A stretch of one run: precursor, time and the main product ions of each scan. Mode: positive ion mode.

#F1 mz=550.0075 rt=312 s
<p m="526.991" h="100"/> <p m="531.504" h="39"/> <p m="526.498" h="36"/> <p m="527.508" h="28"/> <p m="540.505" h="23"/> <p m="274.947" h="22"/> <p m="519.508" h="20"/> <p m="541.019" h="20"/> <p m="528.003" h="17"/> <p m="510.498" h="17"/> <p m="532.018" h="16"/> <p m="483.296" h="16"/> <p m="526.851" h="16"/> <p m="115.957" h="15"/> <p m="244.033" h="14"/> <p m="374.879" h="13"/> <p m="262.854" h="13"/> <p m="116.961" h="12"/> <p m="308.087" h="12"/> <p m="529.739" h="12"/> <p m="231.004" h="12"/> <p m="331.115" h="12"/> <p m="479.079" h="12"/> <p m="501.057" h="12"/> <p m="86.093" h="11"/> <p m="342.066" h="11"/> <p m="161.010" h="11"/> <p m="146.020" h="10"/>

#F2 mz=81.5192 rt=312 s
<p m="79.018" h="100"/> <p m="77.518" h="16"/>

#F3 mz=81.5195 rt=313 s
<p m="79.016" h="100"/> <p m="76.515" h="16"/> <p m="79.119" h="11"/> <p m="79.081" h="9"/> <p m="77.784" h="9"/>

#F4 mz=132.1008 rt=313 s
<p m="132.099" h="100"/> <p m="86.093" h="71"/> <p m="90.949" h="16"/> <p m="113.962" h="14"/> <p m="90.904" h="13"/> <p m="103.047" h="9"/> <p m="88.951" h="9"/> <p m="84.084" h="8"/> <p m="113.057" h="7"/> <p m="114.045" h="7"/> <p m="121.957" h="4"/>

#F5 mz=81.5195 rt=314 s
<p m="79.017" h="100"/> <p m="76.515" h="47"/> <p m="80.017" h="14"/>

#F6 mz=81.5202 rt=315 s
<p m="79.016" h="100"/> <p m="74.975" h="8"/> <p m="76.514" h="8"/>

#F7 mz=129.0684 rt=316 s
<p m="129.068" h="100"/> <p m="111.042" h="14"/> <p m="88.953" h="12"/> <p m="118.021" h="11"/> <p m="95.031" h="11"/> <p m="98.937" h="8"/>

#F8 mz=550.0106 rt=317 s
<p m="526.994" h="100"/> <p m="527.489" h="35"/> <p m="526.511" h="34"/> <p m="538.508" h="20"/> <p m="115.956" h="20"/> <p m="547.312" h="16"/> <p m="528.494" h="16"/> <p m="540.523" h="16"/> <p m="454.967" h="14"/> <p m="113.961" h="14"/> <p m="425.078" h="14"/> <p m="142.933" h="14"/> <p m="228.915" h="14"/> <p m="401.831" h="14"/> <p m="215.995" h="13"/> <p m="298.959" h="13"/> <p m="323.749" h="13"/> <p m="453.930" h="13"/> <p m="223.066" h="12"/> <p m="312.987" h="12"/> <p m="289.041" h="12"/> <p m="478.984" h="12"/> <p m="202.960" h="11"/> <p m="383.267" h="11"/> <p m="476.087" h="11"/> <p m="168.975" h="11"/> <p m="344.141" h="11"/> <p m="286.137" h="11"/>

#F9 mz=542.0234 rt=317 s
<p m="498.492" h="100"/> <p m="507.503" h="66"/> <p m="498.998" h="29"/> <p m="510.003" h="24"/> <p m="489.492" h="12"/> <p m="424.479" h="11"/> <p m="395.480" h="10"/> <p m="508.003" h="9"/> <p m="451.497" h="9"/> <p m="386.477" h="9"/> <p m="490.417" h="9"/> <p m="442.483" h="8"/> <p m="250.919" h="8"/> <p m="519.033" h="7"/> <p m="519.515" h="7"/> <p m="229.923" h="7"/> <p m="453.963" h="7"/> <p m="518.993" h="7"/> <p m="319.945" h="7"/> <p m="170.995" h="6"/> <p m="377.455" h="6"/> <p m="271.922" h="6"/> <p m="377.982" h="6"/> <p m="386.441" h="6"/> <p m="339.978" h="5"/> <p m="333.096" h="5"/> <p m="519.768" h="5"/> <p m="520.008" h="5"/>

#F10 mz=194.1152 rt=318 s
<p m="194.116" h="100"/> <p m="135.043" h="27"/> <p m="191.100" h="12"/> <p m="117.997" h="11"/> <p m="95.050" h="11"/> <p m="133.088" h="11"/> <p m="132.090" h="10"/> <p m="99.986" h="10"/> <p m="154.968" h="8"/> <p m="170.969" h="8"/> <p m="152.932" h="8"/> <p m="177.027" h="8"/> <p m="175.092" h="7"/> <p m="107.050" h="6"/> <p m="171.989" h="6"/> <p m="128.976" h="5"/>

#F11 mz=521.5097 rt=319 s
<p m="498.491" h="100"/> <p m="507.499" h="35"/> <p m="507.994" h="22"/> <p m="499.008" h="19"/> <p m="179.048" h="11"/> <p m="510.201" h="10"/> <p m="503.862" h="10"/> <p m="509.987" h="10"/> <p m="395.484" h="9"/> <p m="511.239" h="9"/> <p m="373.163" h="9"/> <p m="489.024" h="9"/> <p m="499.496" h="9"/> <p m="186.139" h="9"/> <p m="200.063" h="9"/> <p m="353.012" h="9"/> <p m="369.143" h="9"/> <p m="451.952" h="9"/> <p m="464.998" h="9"/> <p m="470.020" h="9"/> <p m="251.062" h="8"/> <p m="293.957" h="8"/> <p m="400.167" h="8"/> <p m="361.995" h="8"/> <p m="479.964" h="8"/> <p m="514.975" h="8"/> <p m="455.462" h="8"/> <p m="212.913" h="7"/>

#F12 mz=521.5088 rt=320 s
<p m="498.487" h="100"/> <p m="507.497" h="38"/> <p m="449.189" h="20"/> <p m="500.281" h="15"/> <p m="190.052" h="15"/> <p m="373.832" h="15"/> <p m="474.581" h="14"/> <p m="483.721" h="14"/> <p m="144.064" h="14"/> <p m="426.249" h="13"/> <p m="288.036" h="13"/> <p m="399.751" h="13"/> <p m="466.913" h="13"/> <p m="469.867" h="13"/> <p m="498.996" h="13"/> <p m="352.905" h="12"/> <p m="448.704" h="12"/> <p m="495.902" h="12"/> <p m="383.959" h="12"/> <p m="480.482" h="12"/> <p m="455.966" h="12"/> <p m="517.493" h="12"/> <p m="411.940" h="11"/> <p m="468.950" h="11"/> <p m="220.059" h="11"/> <p m="453.116" h="11"/> <p m="499.137" h="11"/> <p m="243.038" h="10"/>

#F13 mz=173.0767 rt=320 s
<p m="173.076" h="100"/> <p m="131.932" h="23"/> <p m="149.936" h="12"/> <p m="150.015" h="9"/> <p m="170.917" h="8"/> <p m="115.047" h="8"/> <p m="90.972" h="8"/> <p m="107.046" h="8"/> <p m="129.994" h="8"/> <p m="132.958" h="8"/> <p m="142.954" h="8"/> <p m="132.010" h="8"/> <p m="143.996" h="6"/> <p m="117.064" h="5"/> <p m="150.968" h="5"/> <p m="154.966" h="5"/>

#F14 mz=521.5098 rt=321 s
<p m="498.491" h="100"/> <p m="507.497" h="45"/> <p m="508.009" h="13"/> <p m="231.086" h="13"/> <p m="481.975" h="12"/> <p m="245.947" h="12"/> <p m="457.515" h="11"/> <p m="480.004" h="11"/> <p m="363.942" h="10"/> <p m="241.184" h="10"/> <p m="348.059" h="10"/> <p m="444.429" h="10"/> <p m="443.176" h="10"/> <p m="489.511" h="9"/> <p m="325.138" h="9"/> <p m="342.921" h="9"/> <p m="477.501" h="9"/> <p m="475.987" h="9"/> <p m="485.387" h="8"/> <p m="431.158" h="8"/> <p m="470.141" h="8"/> <p m="110.068" h="8"/> <p m="123.056" h="8"/> <p m="236.946" h="8"/> <p m="285.016" h="8"/> <p m="375.005" h="8"/> <p m="450.087" h="8"/> <p m="305.969" h="8"/>

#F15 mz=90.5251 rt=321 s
<p m="87.002" h="100"/> <p m="77.998" h="27"/> <p m="88.021" h="24"/> <p m="87.505" h="9"/>

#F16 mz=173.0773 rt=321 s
<p m="173.078" h="100"/> <p m="161.098" h="16"/> <p m="150.008" h="13"/> <p m="90.896" h="10"/> <p m="116.983" h="10"/> <p m="149.060" h="10"/> <p m="149.931" h="10"/> <p m="116.068" h="9"/> <p m="130.990" h="9"/> <p m="167.955" h="9"/> <p m="137.012" h="8"/> <p m="129.065" h="8"/> <p m="117.067" h="7"/> <p m="131.927" h="7"/> <p m="131.993" h="7"/> <p m="150.941" h="7"/> <p m="132.981" h="6"/>

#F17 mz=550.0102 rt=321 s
<p m="526.992" h="100"/> <p m="527.983" h="29"/> <p m="539.503" h="24"/> <p m="532.004" h="24"/> <p m="223.031" h="22"/> <p m="526.007" h="20"/> <p m="545.966" h="19"/> <p m="229.923" h="19"/> <p m="437.058" h="19"/> <p m="527.492" h="18"/> <p m="472.488" h="15"/> <p m="198.899" h="14"/> <p m="233.866" h="14"/> <p m="468.414" h="14"/> <p m="540.738" h="14"/> <p m="250.915" h="13"/> <p m="279.878" h="13"/> <p m="526.501" h="13"/> <p m="246.920" h="12"/> <p m="263.137" h="12"/> <p m="387.102" h="12"/> <p m="206.971" h="12"/> <p m="340.969" h="12"/> <p m="337.092" h="12"/> <p m="229.016" h="11"/> <p m="342.959" h="11"/> <p m="519.009" h="11"/> <p m="527.398" h="11"/>

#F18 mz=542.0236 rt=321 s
<p m="498.493" h="100"/> <p m="507.492" h="73"/> <p m="510.006" h="68"/> <p m="498.996" h="37"/> <p m="442.487" h="22"/> <p m="519.012" h="22"/> <p m="507.995" h="21"/> <p m="451.482" h="18"/> <p m="388.007" h="13"/> <p m="395.479" h="13"/> <p m="519.520" h="13"/> <p m="293.090" h="13"/> <p m="497.737" h="11"/> <p m="404.485" h="11"/> <p m="498.332" h="11"/> <p m="268.195" h="10"/> <p m="320.915" h="10"/> <p m="489.905" h="10"/> <p m="245.028" h="9"/> <p m="150.971" h="9"/> <p m="254.968" h="9"/> <p m="453.940" h="9"/> <p m="499.506" h="8"/> <p m="395.992" h="8"/> <p m="491.499" h="8"/> <p m="99.987" h="8"/> <p m="351.243" h="8"/> <p m="423.977" h="8"/>

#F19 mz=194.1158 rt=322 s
<p m="194.115" h="100"/> <p m="143.081" h="28"/> <p m="161.094" h="27"/> <p m="135.044" h="16"/> <p m="131.084" h="11"/> <p m="133.963" h="8"/> <p m="147.988" h="8"/> <p m="133.100" h="8"/> <p m="116.035" h="8"/> <p m="89.042" h="7"/> <p m="128.063" h="7"/> <p m="149.012" h="7"/> <p m="145.986" h="6"/> <p m="151.017" h="6"/> <p m="170.099" h="6"/> <p m="180.013" h="6"/> <p m="130.949" h="6"/> <p m="132.079" h="6"/> <p m="155.062" h="6"/> <p m="171.993" h="5"/> <p m="152.932" h="5"/> <p m="153.978" h="5"/> <p m="170.960" h="5"/> <p m="165.024" h="4"/>

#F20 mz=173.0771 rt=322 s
<p m="173.075" h="100"/> <p m="131.929" h="30"/> <p m="132.002" h="22"/> <p m="150.015" h="19"/> <p m="148.997" h="19"/> <p m="142.961" h="15"/> <p m="116.919" h="14"/> <p m="130.958" h="14"/> <p m="123.118" h="12"/> <p m="150.964" h="12"/> <p m="129.069" h="10"/> <p m="114.063" h="10"/> <p m="167.967" h="9"/> <p m="147.076" h="9"/> <p m="113.961" h="9"/> <p m="155.139" h="9"/> <p m="149.964" h="8"/> <p m="167.011" h="8"/> <p m="168.977" h="8"/> <p m="155.157" h="7"/> <p m="143.991" h="7"/> <p m="154.955" h="7"/>

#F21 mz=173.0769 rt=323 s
<p m="173.076" h="100"/> <p m="132.003" h="15"/> <p m="131.929" h="13"/> <p m="132.956" h="11"/> <p m="159.962" h="11"/> <p m="149.938" h="10"/> <p m="130.985" h="9"/> <p m="138.066" h="9"/> <p m="161.061" h="9"/> <p m="114.036" h="8"/> <p m="150.968" h="8"/> <p m="116.001" h="7"/> <p m="150.013" h="7"/> <p m="142.950" h="7"/> <p m="160.027" h="7"/> <p m="116.071" h="7"/> <p m="155.970" h="7"/> <p m="149.958" h="6"/>

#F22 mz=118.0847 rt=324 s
<p m="118.085" h="100"/> <p m="98.976" h="11"/> <p m="76.925" h="5"/> <p m="115.970" h="5"/> <p m="115.039" h="4"/> <p m="115.052" h="3"/>

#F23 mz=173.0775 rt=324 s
<p m="173.076" h="100"/> <p m="149.002" h="21"/> <p m="131.973" h="14"/> <p m="121.009" h="12"/> <p m="132.956" h="11"/> <p m="130.967" h="11"/> <p m="131.926" h="8"/> <p m="150.063" h="8"/> <p m="139.001" h="7"/> <p m="149.940" h="7"/> <p m="94.064" h="6"/> <p m="128.004" h="6"/> <p m="127.980" h="6"/> <p m="122.023" h="6"/> <p m="132.000" h="6"/> <p m="84.934" h="5"/> <p m="90.947" h="5"/> <p m="104.007" h="4"/> <p m="149.890" h="4"/> <p m="125.986" h="3"/> <p m="132.884" h="3"/> <p m="142.950" h="3"/> <p m="133.924" h="3"/> <p m="150.033" h="2"/>

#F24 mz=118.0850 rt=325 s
<p m="118.086" h="100"/> <p m="115.027" h="7"/> <p m="115.052" h="5"/> <p m="98.971" h="4"/>

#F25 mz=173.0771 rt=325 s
<p m="173.076" h="100"/> <p m="149.936" h="18"/> <p m="132.005" h="11"/> <p m="128.015" h="10"/> <p m="131.931" h="9"/> <p m="87.044" h="9"/> <p m="151.031" h="9"/> <p m="119.991" h="8"/> <p m="142.048" h="7"/> <p m="155.968" h="7"/> <p m="167.951" h="7"/> <p m="90.945" h="7"/> <p m="131.970" h="6"/> <p m="148.999" h="6"/> <p m="132.930" h="5"/> <p m="121.002" h="5"/> <p m="149.966" h="4"/> <p m="157.080" h="4"/> <p m="150.019" h="3"/>

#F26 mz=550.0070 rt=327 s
<p m="526.991" h="100"/> <p m="526.501" h="33"/> <p m="531.503" h="19"/> <p m="115.956" h="17"/> <p m="332.996" h="15"/> <p m="532.017" h="13"/> <p m="527.225" h="13"/> <p m="94.968" h="12"/> <p m="521.502" h="11"/> <p m="319.974" h="11"/> <p m="143.005" h="10"/> <p m="424.481" h="10"/> <p m="456.388" h="10"/> <p m="489.488" h="10"/> <p m="538.485" h="10"/> <p m="515.380" h="10"/> <p m="337.222" h="10"/> <p m="472.031" h="10"/> <p m="487.132" h="10"/> <p m="536.987" h="10"/> <p m="506.615" h="9"/> <p m="407.054" h="9"/> <p m="490.975" h="9"/> <p m="506.004" h="9"/> <p m="508.040" h="9"/> <p m="527.971" h="9"/> <p m="538.997" h="9"/> <p m="321.929" h="8"/>

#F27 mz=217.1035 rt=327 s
<p m="217.104" h="100"/> <p m="133.929" h="14"/> <p m="158.008" h="12"/> <p m="177.004" h="10"/> <p m="195.014" h="10"/> <p m="186.019" h="9"/> <p m="98.978" h="9"/> <p m="205.102" h="9"/> <p m="134.885" h="8"/> <p m="192.970" h="8"/> <p m="111.079" h="7"/> <p m="170.974" h="7"/> <p m="200.025" h="6"/> <p m="132.923" h="6"/> <p m="198.064" h="6"/> <p m="173.960" h="6"/> <p m="173.984" h="6"/> <p m="174.988" h="5"/>

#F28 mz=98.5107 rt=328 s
<p m="96.011" h="100"/> <p m="87.002" h="80"/> <p m="77.997" h="63"/>

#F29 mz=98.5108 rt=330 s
<p m="87.003" h="100"/> <p m="96.007" h="33"/> <p m="77.992" h="9"/> <p m="95.900" h="5"/>

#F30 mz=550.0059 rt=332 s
<p m="526.990" h="100"/> <p m="519.513" h="35"/> <p m="526.496" h="35"/> <p m="527.998" h="31"/> <p m="518.032" h="22"/> <p m="115.957" h="21"/> <p m="537.993" h="19"/> <p m="531.521" h="18"/> <p m="391.782" h="17"/> <p m="548.482" h="17"/> <p m="540.503" h="16"/> <p m="383.078" h="16"/> <p m="188.922" h="15"/> <p m="282.168" h="15"/> <p m="386.982" h="15"/> <p m="395.473" h="15"/> <p m="378.969" h="15"/> <p m="173.097" h="14"/> <p m="338.965" h="14"/> <p m="486.186" h="14"/> <p m="185.946" h="14"/> <p m="526.316" h="14"/> <p m="399.921" h="13"/> <p m="202.970" h="13"/> <p m="376.976" h="13"/> <p m="288.975" h="12"/> <p m="480.220" h="12"/> <p m="332.955" h="12"/>

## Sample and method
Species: Mus musculus
MS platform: Bruker impact HD (Q-TOF)
Time: embryonic day 15.5
Dataset: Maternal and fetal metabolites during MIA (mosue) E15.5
